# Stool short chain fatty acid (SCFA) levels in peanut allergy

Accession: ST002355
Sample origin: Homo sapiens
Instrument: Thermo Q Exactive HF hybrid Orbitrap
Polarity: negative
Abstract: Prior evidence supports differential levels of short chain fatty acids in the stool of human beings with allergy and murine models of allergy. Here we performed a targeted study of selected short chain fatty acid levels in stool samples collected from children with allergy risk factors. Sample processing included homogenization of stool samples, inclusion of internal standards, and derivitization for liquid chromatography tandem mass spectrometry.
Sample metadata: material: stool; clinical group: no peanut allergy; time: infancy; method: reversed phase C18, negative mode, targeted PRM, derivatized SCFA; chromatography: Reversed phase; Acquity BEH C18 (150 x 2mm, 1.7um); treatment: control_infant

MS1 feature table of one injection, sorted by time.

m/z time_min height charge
297.901 4.41 5.9e3 -
219.931 4.41 1.8e4 -
283.954 4.41 1.2e4 -
332.932 4.41 1.0e4 -
324.883 4.41 6.9e3 -
259.910 4.41 6.7e3 -
216.869 4.42 1.6e4 -
289.891 4.42 6.7e3 -
312.834 4.42 6.3e3 -
168.836 4.43 2.3e4 -
310.105 4.43 2.1e4 -
327.860 4.43 6.6e3 -
207.878 4.43 1.6e4 -
321.912 4.43 1.1e4 -
174.828 4.43 8.0e3 -
198.894 4.43 6.6e3 -
159.938 4.44 1.0e4 -
383.857 4.44 7.3e3 -
200.919 4.44 7.3e3 -
333.898 4.45 1.1e4 -
415.094 4.45 8.1e3 -
429.860 4.45 6.8e3 -
202.929 4.45 1.4e4 -
276.992 4.45 7.9e3 -
222.983 4.45 7.8e3 -
277.937 4.45 7.2e3 -
188.907 4.45 7.1e3 -
255.919 4.45 6.5e3 -
191.930 4.45 1.1e4 -
351.901 4.45 7.6e3 -
228.909 4.45 7.1e3 -
175.968 4.45 6.0e3 -
254.892 4.45 5.9e3 -
421.185 4.46 1.1e4 -
210.834 4.46 8.6e3 -
174.914 4.46 8.8e3 -
320.904 4.46 8.8e3 -
336.891 4.47 7.4e3 -
207.784 4.47 7.4e3 -
228.897 4.47 6.4e3 -
236.999 4.47 7.5e3 -
333.930 4.47 7.4e3 -
257.847 4.47 6.8e3 -
236.944 4.47 6.3e3 -
156.925 4.47 5.7e3 -
354.858 4.48 7.4e3 -
369.861 4.48 6.7e3 -
249.019 4.48 6.6e3 -
196.811 4.48 5.8e3 -
223.918 4.48 9.8e3 -
198.922 4.48 9.2e3 -
197.043 4.48 7.4e3 -
307.917 4.48 6.6e3 -
310.887 4.48 5.8e3 -
248.887 4.49 8.8e3 -
214.859 4.49 7.9e3 -
259.910 4.49 6.8e3 -
169.050 4.49 5.8e3 -
225.008 4.49 1.3e4 -
353.857 4.49 1.0e4 -
319.888 4.49 7.7e3 -
159.886 4.49 7.2e3 -
200.998 4.49 6.0e3 -
188.951 4.49 5.9e3 -
211.914 4.49 5.8e3 -
227.967 4.49 5.4e3 -
206.843 4.49 1.1e4 -
195.927 4.49 8.8e3 -
329.937 4.49 8.1e3 -
372.905 4.49 6.3e3 -
492.806 4.49 5.8e3 -
289.024 4.50 2.4e4 -
191.931 4.50 1.0e4 -
277.937 4.50 6.8e3 -
369.906 4.50 9.1e3 -
416.847 4.50 7.2e3 -
155.873 4.50 7.0e3 -
248.919 4.50 6.7e3 -
252.996 4.50 6.2e3 -
240.871 4.51 8.7e3 -
150.916 4.51 6.2e3 -
157.931 4.51 8.3e3 -
180.923 4.51 7.2e3 -
366.870 4.51 7.1e3 -
301.935 4.52 1.0e4 -
205.787 4.52 8.3e3 -
231.863 4.52 7.4e3 -
354.836 4.52 5.6e3 -
256.822 4.52 7.5e3 -
156.915 4.52 6.1e3 -
312.834 4.52 6.0e3 -
219.008 4.52 5.6e3 -
200.933 4.52 5.6e3 -
353.857 4.53 1.2e4 -
228.964 4.53 7.8e3 -
369.861 4.53 6.8e3 -
191.867 4.53 6.4e3 -
308.875 4.53 5.4e3 -
174.863 4.53 8.7e3 -
276.922 4.53 7.5e3 -
241.914 4.53 6.6e3 -
208.840 4.53 1.2e4 -
239.887 4.53 8.6e3 -
266.924 4.53 8.5e3 -
222.983 4.53 6.0e3 -
198.894 4.53 5.4e3 -
225.062 4.53 5.2e3 -
339.909 4.54 2.3e4 -
159.066 4.54 8.5e3 -
199.936 4.54 7.5e3 -
190.921 4.54 7.3e3 -
298.940 4.54 6.5e3 -
492.806 4.54 5.9e3 -
232.859 4.54 5.3e3 -
295.882 4.55 1.1e4 -
235.004 4.55 7.7e3 -
259.934 4.55 6.5e3 -
154.898 4.56 8.2e3 -
261.920 4.56 7.1e3 -
239.129 4.56 7.0e3 -
202.997 4.56 6.7e3 -
266.873 4.56 5.9e3 -
361.873 4.56 2.2e4 -
237.925 4.56 1.8e4 -
207.878 4.56 1.4e4 -
193.815 4.56 1.3e4 -
237.908 4.56 8.2e3 -
188.951 4.56 7.4e3 -
344.979 4.56 6.8e3 -
200.919 4.56 6.4e3 -
336.891 4.56 6.3e3 -
324.883 4.56 5.6e3 -
228.903 4.56 5.2e3 -
416.847 4.56 7.2e3 -
375.863 4.56 6.7e3 -
154.868 4.56 6.7e3 -
174.828 4.56 5.8e3 -
163.846 4.57 1.7e4 -
293.061 4.57 1.4e4 -
236.887 4.57 8.4e3 -
198.808 4.57 7.1e3 -
252.995 4.57 6.2e3 -
259.882 4.57 5.7e3 -
354.836 4.57 5.3e3 -
255.858 4.57 1.5e4 -
306.859 4.57 8.2e3 -
182.977 4.57 6.2e3 -
319.888 4.57 5.7e3 -
187.097 4.57 5.5e3 -
236.001 4.58 1.0e4 -
369.862 4.58 7.4e3 -
221.004 4.58 7.0e3 -
174.828 4.58 6.7e3 -
207.890 4.58 6.5e3 -
228.897 4.58 5.3e3 -
177.865 4.58 1.0e4 -
256.822 4.58 7.9e3 -
276.992 4.58 6.9e3 -
277.937 4.58 6.6e3 -
243.878 4.58 5.7e3 -
214.048 4.59 7.2e3 -
248.919 4.59 7.1e3 -
185.006 4.59 6.9e3 -
171.027 4.59 6.0e3 -
266.851 4.59 5.5e3 -
403.879 4.59 1.2e4 -
236.857 4.59 5.9e3 -
288.937 4.59 5.5e3 -
310.116 4.60 9.1e3 -
253.827 4.60 8.6e3 -
205.892 4.60 7.6e3 -
273.885 4.60 7.0e3 -
174.828 4.60 6.5e3 -
200.933 4.60 5.7e3 -
157.862 4.60 5.5e3 -
266.924 4.61 7.5e3 -
227.901 4.61 6.1e3 -
222.906 4.61 5.9e3 -
372.904 4.61 6.2e3 -
201.802 4.62 2.5e4 -
276.922 4.62 6.2e3 -
252.995 4.62 5.7e3 -
225.107 4.63 8.1e3 -
155.873 4.63 5.7e3 -
203.013 4.63 5.3e3 -
217.884 4.63 1.4e4 -
291.875 4.63 8.6e3 -
228.897 4.63 5.7e3 -
289.891 4.63 5.3e3 -
250.047 4.64 7.0e3 -
196.811 4.64 5.7e3 -
276.880 4.64 6.6e3 -
169.050 4.64 5.3e3 -
342.095 4.65 1.5e4 -
253.904 4.65 6.5e3 -
175.968 4.65 6.1e3 -
248.900 4.65 6.0e3 -
187.038 4.65 6.0e3 -
185.027 4.65 5.6e3 -
341.093 4.65 5.6e3 -
